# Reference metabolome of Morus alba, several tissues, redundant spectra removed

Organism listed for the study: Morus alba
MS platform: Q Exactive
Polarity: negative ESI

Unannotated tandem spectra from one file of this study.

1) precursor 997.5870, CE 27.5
78.9577;32 / 152.9955;25 / 171.0057;12 / 209.1172;5 / 245.0430;46 / 253.2171;21 / 278.8361;5 / 442.5040;5 / 481.2572;100 / 957.4573;5

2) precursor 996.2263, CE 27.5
107.0127;3 / 138.0188;5 / 151.0027;11 / 153.0189;2 / 178.9979;7 / 227.0347;2 / 243.0299;7 / 255.0296;18 / 271.0247;33 / 272.0301;4 / 300.0274;64 / 301.0347;24 / 403.0444;2 / 586.0723;3 / 609.1459;100 / 610.1490;12 / 748.1229;3 / 790.1371;3 / 952.1830;3

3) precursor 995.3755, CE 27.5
71.0125;11 / 73.0281;4 / 83.0126;2 / 85.0281;5 / 89.0232;5 / 91.0177;39 / 101.0232;7 / 109.0283;16 / 113.0234;10 / 119.0340;2 / 119.0489;2 / 135.0077;87 / 136.0103;3 / 137.0232;5 / 153.0184;59 / 154.0216;2 / 161.0445;4 / 179.0555;2 / 191.0556;3 / 255.0655;4 / 339.0718;100 / 340.0750;9 / 399.2385;30 / 400.2430;2 / 417.2494;12 / 447.1292;2 / 459.2607;11

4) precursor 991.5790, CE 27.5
78.9578;40 / 96.9685;2 / 140.0108;2 / 152.9949;7 / 171.0055;6 / 214.0480;3 / 277.2171;100 / 278.2206;5 / 474.2624;75 / 475.2665;5

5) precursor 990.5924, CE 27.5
78.9578;21 / 140.0113;5 / 196.0370;9 / 214.0479;2 / 279.2329;100 / 280.2371;4 / 476.2783;81 / 477.2819;5

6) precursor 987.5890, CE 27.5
71.0126;7 / 78.9576;2 / 85.0281;2 / 87.0074;2 / 89.0232;7 / 101.0232;6 / 113.0233;3 / 125.0233;3 / 127.1119;4 / 139.1120;7 / 171.1018;38 / 183.1021;2 / 185.1176;6 / 201.1126;7 / 235.0813;4 / 277.2173;21 / 293.2127;8 / 311.2227;100 / 312.2262;7 / 397.1348;35 / 415.1452;12

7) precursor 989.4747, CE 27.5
71.0490;4 / 83.0491;2 / 91.0541;9 / 93.0334;2 / 97.0648;2 / 109.0285;13 / 111.0443;2 / 121.0284;12 / 123.0805;2 / 135.0442;100 / 135.0799;3 / 136.0474;3 / 147.0443;5 / 153.0912;2 / 159.0445;2 / 171.1019;16 / 209.1178;3 / 211.1335;2 / 217.1229;18 / 289.1808;3 / 307.1915;3 / 325.2020;62 / 326.2047;5 / 339.1600;41 / 340.1635;3 / 501.2131;66 / 502.2165;8

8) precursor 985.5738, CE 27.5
71.0125;16 / 73.0282;3 / 78.9578;3 / 85.0283;10 / 87.0076;3 / 89.0232;10 / 97.0284;3 / 97.0648;2 / 101.0232;11 / 113.0233;6 / 119.0339;3 / 125.0236;4 / 152.9949;2 / 161.0443;3 / 171.1017;15 / 179.0552;2 / 183.1382;6 / 211.1330;8 / 229.1437;4 / 235.0808;5 / 245.0429;3 / 277.2172;25 / 278.2207;2 / 291.1967;5 / 309.2072;7 / 327.2176;100 / 328.2212;6 / 397.1349;43 / 398.1379;2 / 415.1452;16 / 481.2563;4 / 707.3466;4 / 985.5719;7

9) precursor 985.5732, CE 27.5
71.0125;21 / 73.0283;4 / 83.0126;3 / 83.0488;6 / 85.0282;5 / 87.0074;5 / 89.0232;19 / 97.0281;5 / 101.0232;18 / 113.0233;10 / 119.0338;7 / 125.0233;9 / 125.0960;4 / 137.0964;11 / 151.0752;5 / 152.0830;3 / 155.1070;7 / 171.1016;19 / 179.0549;5 / 185.1178;3 / 193.1223;3 / 209.1537;6 / 235.0818;9 / 253.0933;3 / 277.2171;56 / 278.2213;5 / 287.0774;3 / 291.1966;23 / 305.0879;4 / 309.1713;11 / 309.2066;100 / 310.2106;7 / 397.1347;89 / 398.1384;8 / 415.1459;32 / 416.1512;3

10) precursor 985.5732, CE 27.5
71.0126;3 / 101.0234;2 / 125.0963;4 / 171.1019;3 / 191.0553;2 / 199.0968;4 / 200.1048;3 / 201.1127;4 / 247.2066;4 / 277.2171;6 / 291.1970;9 / 309.2070;100 / 310.2107;10 / 365.1289;2 / 397.1348;6 / 415.1454;4

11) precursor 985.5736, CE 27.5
71.0126;6 / 89.0231;6 / 101.0232;5 / 113.0233;3 / 125.0232;2 / 125.0961;4 / 171.1017;2 / 199.0969;3 / 200.1048;3 / 201.1125;2 / 235.0818;2 / 247.2065;4 / 277.2171;14 / 291.1966;10 / 309.2069;100 / 310.2105;6 / 397.1347;24 / 415.1455;8

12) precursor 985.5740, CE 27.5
69.0333;3 / 71.0126;25 / 73.0281;4 / 83.0125;3 / 83.0488;5 / 85.0281;4 / 87.0074;5 / 89.0232;18 / 95.0127;3 / 97.0282;5 / 101.0232;17 / 113.0233;9 / 119.0340;5 / 125.0232;8 / 137.0964;8 / 143.0337;3 / 151.0387;3 / 151.0752;4 / 152.0831;2 / 155.1068;7 / 161.0446;4 / 171.1018;22 / 179.0553;4 / 209.1541;6 / 221.0657;3 / 235.0826;9 / 277.2172;54 / 278.2194;5 / 291.1964;25 / 305.0875;4 / 309.1707;9 / 309.2066;100 / 310.2100;6 / 397.1352;86 / 398.1382;7 / 415.1456;33

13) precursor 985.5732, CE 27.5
71.0126;3 / 101.0234;2 / 125.0963;4 / 171.1019;3 / 191.0553;2 / 199.0968;4 / 200.1048;3 / 201.1127;4 / 247.2066;4 / 277.2171;6 / 291.1970;9 / 309.2070;100 / 310.2107;10 / 365.1289;2 / 397.1348;6 / 415.1454;4

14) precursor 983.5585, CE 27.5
71.0125;16 / 73.0283;3 / 85.0282;5 / 87.0076;4 / 89.0232;12 / 96.9590;5 / 97.0286;3 / 101.0233;11 / 113.0236;4 / 119.0342;3 / 123.0439;5 / 123.0807;10 / 125.0240;3 / 125.0962;5 / 139.1119;6 / 149.0596;3 / 151.1124;5 / 155.1436;3 / 199.1335;22 / 201.1123;5 / 213.1130;4 / 221.1179;3 / 245.1914;7 / 271.1695;3 / 277.2172;27 / 289.1810;39 / 291.1967;5 / 307.1915;56 / 309.2085;3 / 325.2015;5 / 331.1927;4 / 397.1358;12 / 415.1438;4 / 705.3328;11 / 723.3409;7 / 983.5585;100

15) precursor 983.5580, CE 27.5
71.0125;16 / 73.0281;3 / 85.0282;5 / 87.0076;4 / 89.0229;10 / 96.9590;28 / 101.0234;10 / 113.0233;5 / 123.0441;3 / 123.0807;5 / 125.0232;3 / 125.0960;3 / 139.1118;5 / 151.1122;4 / 152.9951;4 / 171.1020;3 / 199.1335;13 / 201.1127;4 / 213.1134;4 / 221.1181;3 / 238.1209;4 / 245.1913;7 / 277.2171;26 / 289.1809;36 / 291.1985;4 / 293.2116;18 / 294.2164;7 / 307.1912;48 / 307.2257;3 / 308.1931;3 / 325.2028;5 / 397.1337;14 / 415.1450;3 / 705.3373;13 / 723.3418;4 / 983.5624;100

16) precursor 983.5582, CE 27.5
71.0125;26 / 73.0282;3 / 83.0125;3 / 85.0283;9 / 87.0076;7 / 89.0231;22 / 97.0284;5 / 97.0644;3 / 101.0232;19 / 113.0233;12 / 119.0339;6 / 121.0647;5 / 125.0236;10 / 125.0960;4 / 143.0341;4 / 151.1115;4 / 153.0917;3 / 161.0448;8 / 171.1018;19 / 179.0547;5 / 185.1173;20 / 191.0544;4 / 209.1178;12 / 235.0818;11 / 245.1900;5 / 253.0928;4 / 263.2011;4 / 277.2171;65 / 287.0772;3 / 289.1806;5 / 305.0873;4 / 307.1914;27 / 397.1349;100 / 398.1381;7 / 415.1458;39 / 675.3593;7

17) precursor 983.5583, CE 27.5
69.0332;4 / 71.0126;25 / 73.0279;4 / 78.9578;5 / 83.0126;8 / 85.0283;6 / 87.0073;7 / 89.0232;24 / 97.0284;6 / 101.0234;19 / 113.0232;9 / 119.0338;8 / 123.0441;5 / 125.0235;12 / 125.0961;7 / 137.0963;4 / 143.0338;5 / 161.0446;5 / 163.1119;8 / 179.0553;6 / 185.1174;8 / 191.0553;4 / 191.1434;7 / 207.1017;5 / 209.1177;39 / 225.1130;4 / 235.0819;11 / 245.1908;13 / 277.2173;55 / 287.0775;5 / 289.1811;44 / 305.0882;6 / 307.1915;46 / 397.1348;100 / 398.1396;5 / 415.1460;38

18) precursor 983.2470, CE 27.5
91.0177;35 / 109.0284;14 / 135.0078;82 / 137.0234;3 / 153.0185;56 / 339.0720;100 / 340.0749;5

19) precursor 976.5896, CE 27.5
78.9577;34 / 96.9682;3 / 152.9948;46 / 171.0055;13 / 227.0322;3 / 245.0428;63 / 253.2169;30 / 481.2569;100 / 482.2602;10

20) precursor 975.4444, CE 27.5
71.0125;92 / 72.9918;6 / 73.0283;38 / 83.0126;12 / 85.0284;35 / 87.0078;6 / 89.0232;85 / 93.0333;7 / 95.0127;7 / 99.0077;23 / 101.0232;88 / 113.0234;40 / 119.0338;13 / 125.0232;9 / 131.0338;12 / 135.0442;6 / 137.0234;5 / 143.0337;9 / 149.0446;60 / 151.0031;5 / 161.0241;4 / 161.0448;30 / 173.0448;5 / 191.0553;33 / 205.1230;50 / 221.0649;7 / 251.0761;6 / 369.1916;18 / 371.2078;4 / 387.2025;51 / 388.2039;4 / 427.1967;6 / 429.2133;100 / 430.2159;5 / 473.2048;4 / 503.2479;10

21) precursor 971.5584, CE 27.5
69.0333;2 / 71.0126;10 / 85.0283;3 / 89.0232;8 / 101.0233;8 / 113.0235;4 / 119.0856;8 / 125.0232;3 / 125.0959;3 / 137.0963;11 / 155.1069;2 / 167.1073;2 / 171.1019;35 / 185.1176;11 / 201.1122;2 / 213.1125;3 / 235.0814;4 / 263.2016;22 / 273.1858;4 / 291.1965;12 / 309.2071;100 / 310.2111;8 / 397.1349;32 / 415.1455;12

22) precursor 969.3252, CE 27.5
71.0126;3 / 83.0125;2 / 93.0334;4 / 99.0440;11 / 101.0232;10 / 125.0234;12 / 136.0156;60 / 137.0242;2 / 151.0391;100 / 152.0427;3 / 161.0450;2 / 173.0449;4 / 191.0552;4 / 342.1102;4 / 357.1342;98 / 358.1375;8 / 467.1548;4 / 501.1768;3 / 519.1865;7 / 561.1974;6 / 601.2310;3 / 825.2820;7 / 867.2928;2 / 969.3258;10

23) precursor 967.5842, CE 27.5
71.0126;2 / 93.0333;4 / 119.0853;7 / 135.0802;2 / 137.0961;13 / 147.0802;2 / 149.0962;6 / 171.1018;9 / 185.1174;4 / 225.0442;4 / 227.0596;11 / 241.0755;4 / 242.0473;2 / 281.0706;6 / 295.0859;4 / 309.1024;2 / 323.1176;4 / 329.1439;4 / 335.1552;2 / 347.1534;7 / 381.1596;16 / 395.1751;12 / 401.1639;4 / 429.1924;3 / 501.2537;56 / 502.2556;5 / 515.2691;11 / 519.2644;23 / 603.3365;5 / 621.3474;91 / 622.3510;10 / 639.3578;100 / 640.3615;14 / 657.3688;45 / 658.3705;6 / 683.3433;3

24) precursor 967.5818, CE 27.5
71.0125;4 / 201.1124;2 / 257.0703;6 / 271.0505;4 / 309.0654;2 / 310.0734;8 / 311.0802;2 / 333.1017;3 / 362.1414;3 / 379.1413;2 / 381.1598;2 / 401.1637;2 / 411.1718;5 / 439.1683;5 / 440.1728;3 / 443.1772;2 / 453.1803;3 / 461.1854;10 / 479.1964;12 / 530.2563;6 / 547.2551;5 / 548.2664;100 / 549.2687;13 / 562.2817;3 / 657.3682;82 / 658.3710;13

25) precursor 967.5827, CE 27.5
137.0963;8 / 171.1018;10 / 225.0443;4 / 227.0599;8 / 335.1542;5 / 337.1701;2 / 347.1540;16 / 381.1594;100 / 382.1627;7 / 519.2640;46 / 520.2668;5 / 657.3685;38 / 658.3734;6

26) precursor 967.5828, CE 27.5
119.0855;2 / 137.0963;31 / 171.1019;12 / 191.0552;3 / 225.0436;5 / 227.0600;11 / 281.0711;4 / 335.1544;5 / 347.1543;7 / 381.1594;100 / 382.1628;6 / 395.1744;14 / 483.2442;2 / 501.2537;63 / 502.2575;7 / 515.2703;2 / 519.2642;22 / 520.2665;3 / 621.3486;12 / 639.3575;17 / 640.3624;3 / 657.3693;17 / 935.4396;3

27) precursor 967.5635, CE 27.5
71.0125;27 / 72.9917;2 / 73.0281;4 / 83.0125;3 / 85.0282;7 / 87.0075;6 / 89.0232;23 / 95.0125;2 / 97.0283;4 / 101.0232;24 / 113.0233;11 / 119.0339;7 / 125.0233;9 / 143.0338;4 / 161.0447;6 / 165.1275;11 / 179.0556;5 / 235.0821;10 / 247.2061;6 / 253.0936;3 / 273.1847;3 / 277.2172;64 / 278.2202;4 / 287.0764;3 / 291.1966;37 / 305.0876;5 / 397.1349;100 / 398.1381;5 / 415.1456;37

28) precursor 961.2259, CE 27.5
71.0127;4 / 85.0283;13 / 93.0334;11 / 121.0285;9 / 133.0286;12 / 135.0442;6 / 173.0446;5 / 191.0553;50 / 211.0399;4 / 223.0397;18 / 239.0345;17 / 266.0209;8 / 267.0292;38 / 279.0299;9 / 280.0367;4 / 283.0212;4 / 285.0403;5 / 295.0255;9 / 331.0613;4 / 343.0588;4 / 351.0720;13 / 359.0562;7 / 371.0569;8 / 387.0508;13 / 388.0593;9 / 416.0543;85 / 417.0610;45 / 434.0653;17 / 435.0687;6 / 725.1724;100 / 726.1750;21 / 731.0914;4 / 743.1837;22 / 769.1603;42 / 770.1681;9 / 961.2242;48

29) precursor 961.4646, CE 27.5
69.0333;2 / 71.0125;75 / 72.9919;3 / 73.0282;29 / 83.0126;12 / 83.0489;2 / 85.0283;27 / 87.0077;3 / 89.0232;25 / 95.0127;6 / 97.0284;3 / 99.0076;9 / 99.0438;2 / 101.0232;55 / 113.0232;26 / 119.0339;7 / 125.0236;5 / 131.0339;4 / 135.0445;2 / 143.0335;5 / 149.0446;7 / 151.0391;5 / 159.0288;4 / 161.0448;24 / 179.0554;5 / 191.0552;13 / 203.0555;7 / 209.1529;7 / 221.0662;3 / 371.2075;24 / 413.2181;25 / 414.2222;3 / 503.2497;100 / 504.2541;10

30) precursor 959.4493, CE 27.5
69.0331;2 / 71.0125;100 / 72.9917;7 / 73.0282;36 / 83.0125;14 / 85.0282;27 / 87.0076;3 / 89.0232;83 / 93.0334;3 / 95.0125;5 / 97.0282;2 / 99.0076;28 / 101.0232;75 / 113.0234;27 / 119.0338;6 / 121.0281;2 / 125.0232;6 / 131.0338;16 / 135.0442;4 / 143.0342;9 / 149.0447;71 / 151.0392;3 / 161.0449;27 / 173.0446;3 / 179.0550;5 / 191.0555;24 / 203.0553;11 / 209.1540;5 / 221.0660;12 / 251.0773;3 / 293.0860;2 / 311.0970;5 / 371.2075;13 / 413.2181;24 / 414.2205;4 / 503.2478;4
